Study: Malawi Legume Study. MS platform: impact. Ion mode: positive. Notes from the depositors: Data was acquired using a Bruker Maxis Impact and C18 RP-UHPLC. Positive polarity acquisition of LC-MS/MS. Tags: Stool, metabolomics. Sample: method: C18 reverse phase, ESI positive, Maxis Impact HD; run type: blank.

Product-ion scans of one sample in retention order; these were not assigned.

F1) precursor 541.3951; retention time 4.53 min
77.0592  7
99.0702  8
101.0959  7
117.0911  100
118.0945  8
129.1006  14
173.0603  7
174.1008  8
175.1342  51
184.9814  7
201.0898  7
217.1271  14
230.0672  7
233.1703  36
234.1736  12
251.1903  9
291.2192  15
309.2216  18
310.9977  7
320.0270  7
326.0913  8
338.0984  10
349.2554  9
350.2618  8
367.2650  15
391.0876  8
419.1430  8
431.2350  7
433.4855  7
435.0569  9
455.1043  9
456.1183  9
468.9836  7
477.5501  7
539.4209  8
541.3894  15

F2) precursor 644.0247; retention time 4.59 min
149.0603  100
177.1223  19
219.0813  18
224.9881  15
243.1319  19
244.0318  16
297.2237  21
323.9232  16
327.1806  22
331.1568  24
337.0948  16
338.1238  30
365.1388  42
373.8765  21
383.0104  16
387.9664  17
410.9439  21
417.0970  19
430.0623  28
439.9781  16
470.9612  16
486.1041  19
518.5261  19
528.9426  16
554.0125  18
576.9117  17
578.9885  20
582.0289  16
596.9305  20
623.0322  16
627.0639  22
627.1641  17
640.9712  19
641.0403  19
641.3173  25
641.3456  24

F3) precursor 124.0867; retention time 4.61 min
123.0586  3
123.0933  5
123.9392  4
123.9644  26
124.0152  3
124.0374  6
124.0875  100

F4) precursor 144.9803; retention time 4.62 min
121.9656  100
123.9639  8
131.9621  10
144.9826  28

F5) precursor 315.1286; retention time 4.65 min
105.0336  10
149.0594  100
150.0623  10

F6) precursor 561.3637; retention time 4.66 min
105.0314  4
117.0886  5
194.0106  3
197.0138  3
214.9857  3
215.0235  3
219.0644  3
221.0451  4
221.0797  4
226.9978  4
235.0103  4
246.9135  4
258.2480  3
271.0056  4
283.0281  3
284.9229  5
285.0794  4
333.9498  4
337.0870  3
346.1634  4
356.7908  3
378.9990  5
383.1445  4
390.9955  5
399.1559  5
408.0572  5
434.8024  3
485.1147  4
485.5220  5
501.2467  3
505.3412  3
510.9229  5
519.3064  4
521.5551  5
525.1492  5
561.3620  100

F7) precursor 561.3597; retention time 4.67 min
166.0925  4
190.9612  4
197.0701  4
212.0016  3
227.1307  4
238.0802  4
250.0491  5
251.1338  3
274.2480  4
277.1543  3
285.0507  4
334.0977  3
337.1048  15
338.1074  6
349.2634  4
397.6888  4
402.1580  5
404.3110  4
407.0536  4
423.6857  4
445.0269  5
447.6603  3
485.2343  3
487.5363  5
493.9426  3
497.0512  7
503.5699  3
510.4925  3
513.0701  4
526.1910  4
541.4031  5
543.3851  4
546.3557  3
553.9730  4
559.3398  3
561.3616  100

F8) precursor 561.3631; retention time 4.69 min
123.0254  4
149.0599  6
151.1036  5
179.0848  3
189.0446  5
207.0516  3
210.0793  4
212.0971  4
213.1164  4
252.9296  5
263.1398  4
291.1100  5
303.1096  3
313.1435  4
315.9951  5
319.9477  5
320.9551  4
331.2012  6
337.0989  4
365.1321  5
368.1448  4
372.3366  4
395.1740  8
401.1843  4
413.8878  5
425.0066  4
468.5565  6
476.8203  4
496.7991  5
499.0487  3
499.3039  3
517.8680  5
539.0192  4
558.4216  4
558.7654  3
561.3597  100

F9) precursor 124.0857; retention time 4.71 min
83.0592  13
105.0336  5
109.0298  4
113.9597  11
124.0865  100

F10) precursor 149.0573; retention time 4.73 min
96.9599  1
105.0338  13
106.0397  2
112.0772  1
114.0944  1
121.0259  1
121.9655  1
123.9611  1
124.9676  1
132.1080  1
133.1008  1
136.0276  1
147.0400  1
149.0591  100

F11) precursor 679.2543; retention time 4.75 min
337.1038  48
338.1061  12
365.1357  100
366.1385  20

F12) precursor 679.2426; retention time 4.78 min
337.1061  44
338.1078  12
365.1357  100
366.1401  17

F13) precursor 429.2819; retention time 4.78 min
106.0458  5
125.0905  5
130.9636  7
131.0386  8
149.0592  8
172.0673  6
187.0171  4
195.0584  7
197.0204  5
215.0178  6
215.1027  4
247.0891  5
269.2192  6
285.0650  4
289.0763  6
289.9439  5
298.1496  4
308.9781  6
310.9292  5
313.9474  5
316.9899  4
319.9536  5
324.0255  6
345.0468  7
363.1346  5
367.1498  7
369.0854  7
370.2531  5
385.2611  8
387.2303  10
389.2250  6
404.0384  6
408.0522  9
410.4950  6
427.2408  6
429.2853  100

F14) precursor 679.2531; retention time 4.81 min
337.1041  64
338.1089  12
365.1349  100
366.1384  35

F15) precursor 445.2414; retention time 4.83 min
88.0442  9
105.0342  11
149.0544  7
156.9981  10
172.0184  6
179.0662  7
184.0744  6
189.0617  6
195.0285  6
197.0143  9
223.1348  6
226.8491  6
242.1775  9
243.9394  7
250.9507  8
255.9912  7
267.0545  6
269.1227  7
271.0258  10
276.1342  6
278.0995  7
282.0948  9
315.0900  7
371.0871  7
386.9936  6
400.0977  8
407.9539  6
423.7326  6
428.9047  7
436.0735  7
436.6504  8
442.6999  9
443.1740  10
443.2944  6
443.3313  28
445.2392  100

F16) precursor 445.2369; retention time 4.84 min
122.1052  6
125.0319  8
149.0594  8
170.9973  7
212.1158  7
225.1108  7
231.0989  12
234.0332  6
234.0815  5
236.1145  8
244.1003  6
256.1635  5
259.0334  7
267.0541  8
272.0798  7
273.8091  7
333.0885  7
341.1856  9
347.1031  8
353.2297  6
365.0990  8
371.1699  9
377.2075  9
385.8774  5
387.0284  10
388.9899  5
391.0468  7
397.2092  6
398.0266  9
402.6772  8
411.3002  10
413.0272  8
429.1916  6
443.2410  6
443.3335  11
445.2370  100

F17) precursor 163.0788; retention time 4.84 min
91.0531  8
105.0331  100
106.0386  8
107.0580  7
118.0606  7
121.9989  6
124.0821  11
136.0746  8
142.9692  8
146.0632  7
160.9714  8

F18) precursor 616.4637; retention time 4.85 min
117.0902  18
204.9727  23
212.9141  63
228.9079  19
241.9448  18
243.9384  58
244.9252  22
245.9368  76
246.9200  58
247.9315  53
248.9144  35
254.9211  22
265.9431  20
267.9445  29
269.9353  34
274.9309  35
285.9541  26
287.9481  34
288.9305  28
289.9413  28
290.9284  25
309.9539  18
311.9471  33
331.9529  50
349.9669  22
351.9602  37
373.9646  26
393.9718  47
413.9764  38
415.9729  25
455.9865  26
475.9951  55
477.9875  45
540.0052  100
558.0151  35
616.4548  50

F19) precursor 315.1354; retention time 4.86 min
105.0332  11
149.0593  100
150.0620  10

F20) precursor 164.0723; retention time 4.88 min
84.9536  7
92.0607  19
101.0351  17
105.0025  13
105.0330  100
106.0362  46
107.0852  13
111.0223  14
121.0199  13
121.0741  20
124.0352  10
124.0863  33
141.9810  9
143.0554  11
151.0677  14
164.0759  31

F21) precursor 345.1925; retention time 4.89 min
105.0321  29
163.0742  100
164.0801  18
270.2498  5
300.0699  4
341.2411  5

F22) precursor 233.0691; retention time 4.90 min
81.0694  36
89.0586  64
105.0298  60
123.1133  66
151.9871  49
159.0438  70
169.9447  83
192.1175  57
198.1181  64
207.0461  64
207.1219  38
209.0684  49
214.0575  57
215.1223  51
218.0553  60
226.9472  100
228.0232  62

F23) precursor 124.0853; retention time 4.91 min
81.0699  4
105.9424  4
124.0865  100

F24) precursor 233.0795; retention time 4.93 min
105.0346  11
131.0009  4
141.0666  4
142.9389  2
144.0896  3
148.9961  3
165.9919  4
174.0269  4
174.1007  3
174.9814  3
176.1174  4
177.0072  6
177.0516  3
197.0120  5
199.0404  5
203.1013  5
203.9380  3
209.0624  5
210.9546  6
212.9538  4
215.0285  9
218.0727  3
233.0782  100

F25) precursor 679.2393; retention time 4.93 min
337.1035  52
338.1082  11
365.1358  100
366.1409  27

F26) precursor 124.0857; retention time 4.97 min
82.9115  2
83.0592  2
84.9579  4
97.1034  4
105.9526  3
121.9641  2
124.0864  100

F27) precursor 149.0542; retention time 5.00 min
95.0521  7
99.0060  6
105.0332  100
106.0365  5
111.9213  6
121.0299  14
121.9603  4
123.9605  6
125.9584  5
131.9424  8
146.8737  6

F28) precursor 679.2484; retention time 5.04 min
337.1051  59
338.1056  8
365.1346  100
366.1374  26
367.1450  5

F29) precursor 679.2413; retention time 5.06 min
337.1040  61
338.1060  13
365.1350  100
366.1377  25

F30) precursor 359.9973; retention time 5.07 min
105.0334  21
163.0750  100
164.0805  15
341.2498  6

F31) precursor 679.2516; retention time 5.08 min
337.1043  64
338.1061  14
365.1366  100
366.1401  27
367.1449  7

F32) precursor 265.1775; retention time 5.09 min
83.0477  10
105.0358  6
109.0176  11
119.0904  7
121.0955  8
147.1153  13
153.0879  10
168.9674  6
179.0823  7
182.9030  5
191.0990  5
196.9868  5
205.9921  8
206.1398  7
207.1061  6
207.8728  6
208.1248  8
209.1222  5
219.1730  7
222.9664  6
226.9639  8
231.1329  14
241.0630  5
243.1545  9
244.9933  6
255.0668  10
261.0601  7
265.1766  100

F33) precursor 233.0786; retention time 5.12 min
79.0550  8
105.0335  6
112.9898  5
130.9977  6
149.0843  3
154.9372  3
157.0276  3
162.0078  7
179.2185  5
187.8842  4
191.1039  6
194.9487  5
197.0070  7
206.1338  6
209.0647  7
210.1248  5
210.9582  7
215.0195  4
219.0651  7
230.9578  4
231.1396  4
233.0771  100

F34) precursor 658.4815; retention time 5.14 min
115.0755  6
117.0908  100
144.0783  6
149.0595  7
157.0868  8
175.1317  70
176.1397  7
181.0705  11
189.1089  9
190.1159  10
223.0504  7
229.0885  7
233.1749  38
251.0105  7
291.2136  34
297.0215  8
309.2235  13
324.1291  7
329.0659  7
337.0903  13
344.1239  7
349.2624  21
379.9161  7
391.1911  9
415.3248  7
424.0049  6
441.0268  7
462.1523  9
466.3487  8
506.9496  6
507.0007  9
523.3477  10
589.0953  7
602.0400  8
627.0451  7
658.4869  12

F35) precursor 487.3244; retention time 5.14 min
116.0682  4
133.0876  5
137.0563  4
149.0625  11
159.0876  8
173.0476  4
173.0779  10
175.0873  6
183.9450  4
186.9652  5
196.0885  5
197.0052  4
214.1067  5
215.0228  6
229.9223  5
245.1186  5
245.1670  5
269.1391  5
285.0646  8
287.0661  5
295.1174  4
303.0796  6
371.1556  5
391.3229  4
393.9663  4
401.3042  4
417.0233  4
427.1348  4
430.0851  5
445.2787  8
451.9412  5
454.2220  4
455.9901  6
479.2468  7
485.7148  5
487.3206  100

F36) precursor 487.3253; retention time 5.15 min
105.0347  3
141.0912  2
160.0751  3
176.0466  4
188.9786  4
192.0988  3
200.1300  4
201.0146  3
215.0217  4
238.2421  3
252.0785  3
275.0229  2
296.1928  3
299.1676  2
308.0904  4
313.0579  2
315.0458  3
327.9511  3
334.0293  4
339.2516  3
363.1548  3
382.9315  2
391.0801  3
391.1742  3
393.0515  3
407.0574  2
422.2484  2
425.9837  2
444.9147  2
448.4134  3
458.8194  3
460.5143  3
469.3305  2
485.0788  2
485.3439  3
487.3245  100

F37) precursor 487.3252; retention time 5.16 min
143.1177  2
148.9295  2
172.0620  3
173.0733  3
197.0086  6
202.9684  2
204.1361  4
204.9693  2
240.0014  2
251.1172  3
261.0922  2
267.0471  2
285.0738  3
302.2569  2
311.1304  4
311.2115  2
326.9693  3
327.0910  3
330.9261  2
345.0757  2
345.1319  2
351.2526  2
404.2614  2
412.2796  2
421.3109  2
424.0317  2
427.1760  3
441.5306  2
445.2786  4
447.9942  4
456.5219  3
456.9922  4
465.0767  2
465.6580  2
485.0201  3
487.3241  100

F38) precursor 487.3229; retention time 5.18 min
105.0330  3
121.1060  4
133.1065  3
147.0708  5
149.0558  3
158.9310  4
173.0784  4
179.0011  4
205.0453  4
215.0272  5
220.0899  3
236.0496  4
247.0734  4
247.9342  3
305.1194  3
329.1330  4
334.0972  3
336.9695  4
345.0277  3
351.0823  3
383.0568  3
384.1891  3
412.0771  3
439.0271  4
445.2812  4
450.2545  4
459.5287  4
464.5101  5
467.3147  3
469.0190  4
472.2661  4
477.1320  4
479.2813  7
483.5307  5
485.0813  4
487.3221  100

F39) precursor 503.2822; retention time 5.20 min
83.0252  9
97.0634  9
105.0355  8
140.9125  10
149.0588  40
156.0627  8
189.9601  12
197.0090  7
215.0271  7
227.0738  6
249.1027  6
250.9580  10
255.0472  7
263.2302  6
280.9458  9
285.0643  13
285.1087  7
288.9836  6
300.1641  8
311.1887  8
313.0249  10
337.1033  11
397.1828  10
407.0551  9
408.0592  6
413.1344  8
415.2022  7
417.0836  6
418.0972  6
425.1571  8
425.8436  7
444.9707  6
457.2839  8
466.8176  11
484.7659  8
503.2834  100

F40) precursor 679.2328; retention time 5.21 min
337.1048  61
338.1061  10
365.1361  100
366.1382  21
367.1365  5
